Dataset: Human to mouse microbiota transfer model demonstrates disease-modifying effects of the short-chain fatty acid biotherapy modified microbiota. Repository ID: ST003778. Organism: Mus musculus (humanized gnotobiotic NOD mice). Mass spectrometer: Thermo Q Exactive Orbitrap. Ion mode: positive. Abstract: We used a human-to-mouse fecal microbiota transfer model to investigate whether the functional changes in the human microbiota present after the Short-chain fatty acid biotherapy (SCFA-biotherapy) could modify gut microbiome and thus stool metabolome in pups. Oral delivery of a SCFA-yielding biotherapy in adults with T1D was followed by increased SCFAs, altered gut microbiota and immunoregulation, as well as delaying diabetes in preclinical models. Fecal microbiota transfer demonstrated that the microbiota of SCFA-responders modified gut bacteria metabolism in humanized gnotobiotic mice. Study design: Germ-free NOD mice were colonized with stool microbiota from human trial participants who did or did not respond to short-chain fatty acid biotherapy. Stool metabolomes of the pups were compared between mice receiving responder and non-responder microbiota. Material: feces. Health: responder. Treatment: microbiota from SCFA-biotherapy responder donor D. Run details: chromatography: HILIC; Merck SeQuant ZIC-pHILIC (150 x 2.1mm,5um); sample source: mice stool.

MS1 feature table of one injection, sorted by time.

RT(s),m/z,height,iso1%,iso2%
867,218.150,1.2e6,-,-
868,232.166,1.4e6,-,-
868,205.119,1.4e6,-,-
868,324.192,1.3e6,-,-
868,337.213,1.2e6,-,-
868,144.066,1.2e6,-,-
869,202.072,2.7e6,-,-
869,204.135,2.2e6,-,-
869,324.156,1.9e6,23,-
869,266.097,1.9e6,-,-
869,244.093,1.7e6,-,-
869,361.174,1.5e6,36,-
869,323.145,1.4e6,-,-
869,174.161,1.1e6,-,-
870,249.145,3.0e6,-,-
870,300.131,2.0e6,-,-
871,256.082,4.8e6,-,-
871,236.186,4.1e6,-,-
871,110.071,3.4e6,-,-
871,313.115,1.9e6,-,-
871,222.134,1.8e6,-,-
872,125.076,4.1e6,-,-
872,355.186,1.8e6,-,-
872,399.177,1.1e6,-,-
873,90.055,4.8e6,-,-
873,228.098,2.2e6,-,-
873,165.088,2.2e6,-,-
873,429.199,1.6e6,-,-
874,286.176,2.3e6,-,-
874,312.156,1.1e6,-,-
875,247.141,1.5e6,-,-
875,421.146,2.2e6,-,-
876,253.119,4.6e6,26,-
876,178.108,3.9e6,-,-
876,431.166,2.5e6,-,-
876,448.194,1.6e6,-,-
876,268.103,1.5e6,-,-
876,166.087,1.3e6,-,-
877,343.199,2.2e6,-,-
877,280.103,2.0e6,-,-
877,453.208,1.5e6,-,-
877,364.188,1.2e6,-,-
877,283.105,1.2e6,-,-
878,208.072,3.9e6,13,-
878,220.118,3.2e6,-,-
878,296.100,1.5e6,-,-
879,303.119,2.2e6,-,-
879,427.182,2.2e6,38,-
879,216.098,2.1e6,-,-
879,250.093,1.8e6,-,-
879,385.124,1.8e6,-,-
879,272.112,1.7e6,-,-
879,315.118,1.3e6,-,-
880,396.189,2.0e6,-,-
881,129.066,5.6e6,-,-
881,211.108,2.1e6,-,-
881,293.171,1.9e6,-,-
881,196.082,1.6e6,-,-
882,218.066,5.1e6,-,-
883,298.177,4.2e6,-,-
883,343.149,1.6e6,-,-
883,194.103,1.6e6,-,-
883,380.156,1.2e6,-,-
885,241.130,2.1e6,-,-
885,373.160,1.6e6,-,-
885,412.219,1.2e6,-,-
886,257.113,2.1e6,-,-
886,412.183,1.4e6,-,-
886,215.114,1.2e6,-,-
886,94.062,3.6e6,-,-
886,254.150,1.5e6,-,-
886,310.177,1.4e6,-,-
888,400.217,1.6e6,-,-
888,192.025,1.4e6,-,-
889,306.118,4.1e6,-,-
889,247.093,3.8e6,-,-
889,410.166,2.5e6,-,-
889,314.135,2.4e6,-,-
889,313.176,1.9e6,-,-
889,267.098,1.8e6,-,-
889,148.077,1.7e6,-,-
889,319.150,1.3e6,-,-
889,335.161,1.2e6,-,-
889,362.168,1.2e6,-,-
890,282.157,2.8e6,-,-
890,148.071,2.2e6,-,-
890,327.155,1.5e6,-,-
891,315.154,3.1e6,-,-
891,367.223,2.7e6,27,-
891,337.161,2.1e6,-,-
891,227.034,1.6e6,-,-
891,236.077,1.5e6,-,-
891,289.049,1.2e6,-,-
892,395.230,1.5e6,-,-
892,336.156,1.2e6,-,-
892,380.181,1.1e6,-,-
893,226.083,4.8e6,15,-
893,154.075,3.7e6,-,-
893,280.140,2.7e6,-,-
893,442.147,1.3e6,-,-
893,236.642,1.1e6,-,-
894,259.141,4.6e6,-,-
894,170.043,3.9e6,-,-
894,418.202,3.4e6,-,-
894,349.132,2.0e6,-,-
895,287.136,3.7e6,-,-
895,148.048,3.4e6,-,-
895,148.039,3.2e6,-,-
895,324.156,1.9e6,-,-
895,149.058,1.8e6,-,-
896,112.051,3.1e6,-,-
896,288.121,2.0e6,-,-
896,132.102,2.0e6,-,-
896,256.118,1.5e6,-,-
896,304.187,2.8e6,-,-
897,316.187,2.7e6,-,-
897,230.096,1.5e6,-,-
898,358.170,2.0e6,-,-
898,148.044,1.9e6,-,-
898,434.215,1.8e6,-,-
899,131.053,5.4e6,14,-
900,310.114,2.6e6,-,-
900,432.246,1.9e6,-,-
900,466.231,1.8e6,-,-
900,391.183,1.3e6,-,-
901,176.056,5.2e6,-,-
901,283.129,2.7e6,32,-
901,369.214,2.1e6,-,-
901,404.156,1.8e6,42,-
901,158.045,1.7e6,-,-
901,242.066,1.5e6,-,-
901,375.188,1.5e6,-,-
901,158.082,1.4e6,-,-
901,173.093,1.2e6,-,-
902,290.136,4.1e6,-,-
902,282.109,3.6e6,17,-
902,240.135,3.3e6,-,-
902,416.215,1.8e6,-,-
902,292.140,1.7e6,-,-
902,169.059,1.6e6,-,-
902,401.192,1.4e6,-,-
902,393.188,1.2e6,-,-
903,132.066,2.6e6,-,-
903,332.182,2.0e6,-,-
903,406.133,1.4e6,-,-
904,206.045,5.1e6,14,-
904,136.064,3.9e6,-,-
904,236.125,3.6e6,-,-
904,334.161,3.4e6,-,-
904,280.022,1.2e6,-,-
905,293.135,1.8e6,-,-
905,142.050,1.7e6,-,-
905,228.052,1.5e6,-,-
905,206.067,1.4e6,-,-
905,258.157,1.2e6,-,-
906,274.160,4.8e6,-,-
906,264.049,1.6e6,-,-
907,146.093,3.4e6,-,-
907,243.109,1.1e6,-,-
907,285.144,2.5e6,-,-
907,398.204,2.0e6,-,-
907,425.240,2.0e6,-,-
907,533.295,1.7e6,43,-
908,262.140,4.4e6,-,-
908,264.108,3.9e6,-,-
908,231.109,3.3e6,-,-
908,384.151,2.8e6,-,-
908,241.082,2.3e6,-,-
908,259.093,1.7e6,-,-
908,359.156,1.4e6,-,-
908,402.151,1.4e6,-,-
909,342.126,2.7e6,-,-
909,373.173,1.8e6,-,-
909,319.163,1.6e6,-,-
909,359.181,1.4e6,-,-
909,399.233,1.1e6,-,-
910,296.161,2.2e6,-,-
910,250.082,1.3e6,-,-
911,311.161,1.5e6,-,-
911,257.139,1.4e6,-,-
912,244.202,5.4e6,18,-
913,354.203,2.7e6,-,-
913,400.208,1.1e6,-,-
914,186.088,1.2e6,-,-
914,234.109,1.2e6,-,-
915,371.229,5.6e6,-,-
915,116.034,2.9e6,-,-
915,358.101,2.0e6,-,-
915,123.056,1.7e6,-,-
915,88.039,1.7e6,-,-
915,387.152,1.1e6,-,-
916,245.114,2.8e6,-,-
916,367.114,1.2e6,-,-
917,339.107,1.9e6,-,-
917,424.220,1.2e6,-,-
917,118.095,4.9e6,-,-
917,139.056,1.3e6,-,-
917,144.102,1.1e6,-,-
918,174.088,5.2e6,-,-
918,118.075,3.3e6,-,-
918,248.059,2.8e6,-,-
918,291.155,2.5e6,-,-
918,275.136,2.4e6,-,-
918,501.230,2.1e6,-,-
918,118.122,1.8e6,-,-
918,145.050,1.1e6,-,-
919,266.088,6.0e6,-,-
919,90.055,3.1e6,-,-
919,386.204,1.8e6,-,-
919,118.069,1.8e6,-,-
919,405.172,1.2e6,-,-
920,336.049,4.8e6,18,-
921,119.084,2.8e6,-,-
921,331.149,1.7e6,-,-
921,344.255,1.2e6,-,-
922,220.029,1.6e6,-,-
922,244.130,1.3e6,-,-
922,139.069,1.2e6,-,-
923,130.159,2.8e6,-,-
923,205.082,2.6e6,-,-
923,219.098,2.0e6,-,-
923,330.176,1.5e6,-,-
924,118.098,4.0e6,-,-
924,118.119,1.8e6,-,-
925,118.101,4.8e6,-,-
925,122.081,2.8e6,-,-
925,232.046,2.6e6,-,-
925,325.044,1.7e6,-,-
925,202.083,1.3e6,-,-
926,212.122,3.9e6,-,-
926,373.160,1.8e6,33,-
926,289.152,1.6e6,-,-
926,333.143,1.3e6,-,-
926,285.157,1.1e6,-,-
927,203.114,4.1e6,-,-
927,447.209,1.9e6,-,-
927,326.171,1.6e6,-,-
927,218.068,1.1e6,-,-
927,267.128,1.1e6,-,-
927,345.165,5.5e6,20,-
927,247.166,1.9e6,-,-
927,327.155,1.5e6,-,-
927,226.038,1.3e6,-,-
928,163.061,1.8e6,-,-
929,129.055,4.6e6,-,-
929,238.046,3.6e6,-,-
929,342.140,1.2e6,-,-
930,415.146,4.0e6,20,-
930,198.053,3.1e6,-,-
930,261.097,1.4e6,-,-
931,403.135,5.2e6,-,-
931,310.177,2.4e6,23,-
931,522.204,1.6e6,-,-
931,491.249,1.2e6,-,-
931,245.150,1.1e6,-,-
932,422.107,2.0e6,-,-
932,111.044,1.8e6,-,-
932,260.054,1.6e6,-,-
932,227.114,1.5e6,-,-
932,333.178,1.3e6,-,-
932,268.140,1.2e6,-,-
932,305.134,1.1e6,-,-
933,351.176,3.9e6,-,-
933,277.140,2.7e6,-,-
933,224.067,2.4e6,-,-
933,110.060,2.2e6,-,-
933,263.124,1.5e6,-,-
933,162.088,1.5e6,-,-
933,295.166,1.4e6,-,-
933,346.010,1.4e6,-,-
933,270.145,1.2e6,-,-
934,254.019,5.3e6,-,-
935,319.149,2.6e6,-,-
935,283.141,2.1e6,-,-
935,260.144,1.4e6,-,-
935,368.194,1.4e6,-,-
935,406.219,1.2e6,-,-
936,337.161,5.1e6,-,-
936,380.183,1.3e6,-,-
936,186.075,1.2e6,-,-
937,285.144,2.7e6,23,-
937,184.028,2.5e6,-,-
937,274.092,2.2e6,-,-
937,272.160,1.7e6,-,-
937,299.160,1.6e6,-,-
937,446.192,1.4e6,-,-
937,421.146,1.1e6,-,-
937,252.108,2.8e6,-,-
937,244.166,2.1e6,-,-
937,452.215,1.8e6,-,-
937,310.114,1.7e6,-,-
937,304.151,1.7e6,-,-
937,198.040,1.5e6,-,-
938,336.141,4.3e6,-,-
938,264.619,2.6e6,-,-
938,297.097,2.4e6,-,-
939,150.076,2.5e6,-,-
939,202.048,2.3e6,-,-
939,168.079,1.5e6,-,-
940,330.203,4.0e6,-,-
940,375.118,1.9e6,-,-
940,231.098,1.8e6,-,-
940,437.189,1.5e6,-,-
940,205.119,1.5e6,-,-
941,246.109,3.3e6,18,-
941,374.097,1.9e6,-,-
941,241.119,1.8e6,-,-
941,316.187,1.8e6,-,-
941,288.120,1.8e6,-,-
942,324.129,2.1e6,-,-
942,195.029,1.6e6,-,-
943,348.071,2.2e6,-,-
944,117.055,2.2e6,-,-
945,445.193,3.1e6,-,-
945,360.177,3.1e6,21,-
945,342.166,2.6e6,-,-
945,290.088,1.6e6,-,-
946,296.098,1.2e6,-,-
947,398.133,3.6e6,-,-
948,389.117,1.8e6,-,-
949,323.145,3.9e6,-,-
949,462.221,1.2e6,-,-
950,305.147,5.1e6,-,-
950,269.186,3.9e6,-,-
950,367.114,3.5e6,24,-
950,113.071,2.7e6,-,-
950,198.085,2.6e6,-,-
950,242.125,2.1e6,-,-
950,176.129,1.3e6,-,-
951,317.146,4.5e6,18,-
951,321.066,1.7e6,29,-
951,225.124,1.7e6,-,-
951,533.254,1.4e6,-,-
951,344.157,1.4e6,-,-
952,233.125,4.6e6,-,-
952,614.302,2.7e6,49,-
952,641.125,1.3e6,-,-
952,434.214,1.2e6,-,-
954,298.104,3.3e6,20,-
954,339.155,1.8e6,35,-
954,177.100,1.4e6,-,-
955,127.069,5.9e6,-,-
955,114.103,1.4e6,-,-
956,324.192,3.1e6,18,-
956,296.161,2.6e6,-,-
956,209.140,2.3e6,-,-
956,340.188,1.3e6,-,-
956,429.247,1.3e6,-,-
956,178.108,1.1e6,-,-
957,370.173,3.9e6,-,-
957,330.119,2.4e6,-,-
958,472.209,2.1e6,-,-
958,366.131,1.2e6,-,-
959,261.156,2.1e6,-,-
959,358.209,1.3e6,-,-
960,261.120,1.2e6,-,-
962,360.150,2.4e6,-,-
962,253.119,1.3e6,-,-
963,288.094,6.2e6,12,-
963,94.930,4.4e6,-,-
963,381.080,2.4e6,18,-
963,267.134,1.5e6,-,-
964,310.177,4.1e6,18,-
964,246.157,3.5e6,-,-
964,271.129,1.9e6,-,-
964,334.161,1.7e6,-,-
964,266.187,1.6e6,-,-
964,307.150,1.3e6,-,-
965,218.150,2.6e6,-,-
965,307.096,2.0e6,-,-
966,326.050,3.8e6,-,-
966,289.115,3.3e6,12,-
966,257.150,3.2e6,15,-
966,314.184,1.4e6,-,-
967,319.162,4.4e6,17,-
967,270.101,2.4e6,19,-
967,234.044,1.5e6,-,-
968,427.245,3.7e6,27,-
968,270.146,1.4e6,-,-
969,260.077,1.4e6,-,-
969,345.107,1.2e6,-,-
970,291.154,2.0e6,-,-
970,246.127,1.8e6,-,-
971,261.145,2.1e6,-,-
971,221.077,1.8e6,-,-
971,269.136,2.8e6,-,-
971,330.177,1.5e6,-,-
971,387.200,1.3e6,-,-
973,407.230,5.0e6,-,-
974,511.293,2.7e6,-,-
974,361.159,1.6e6,-,-
975,329.171,5.9e6,-,-
975,220.082,1.9e6,-,-
976,343.162,1.4e6,-,-
976,408.233,1.4e6,-,-
977,171.150,2.8e6,-,-
977,304.188,2.5e6,-,-
978,233.114,1.1e6,-,-
979,271.141,4.9e6,24,-
979,291.132,1.2e6,-,-
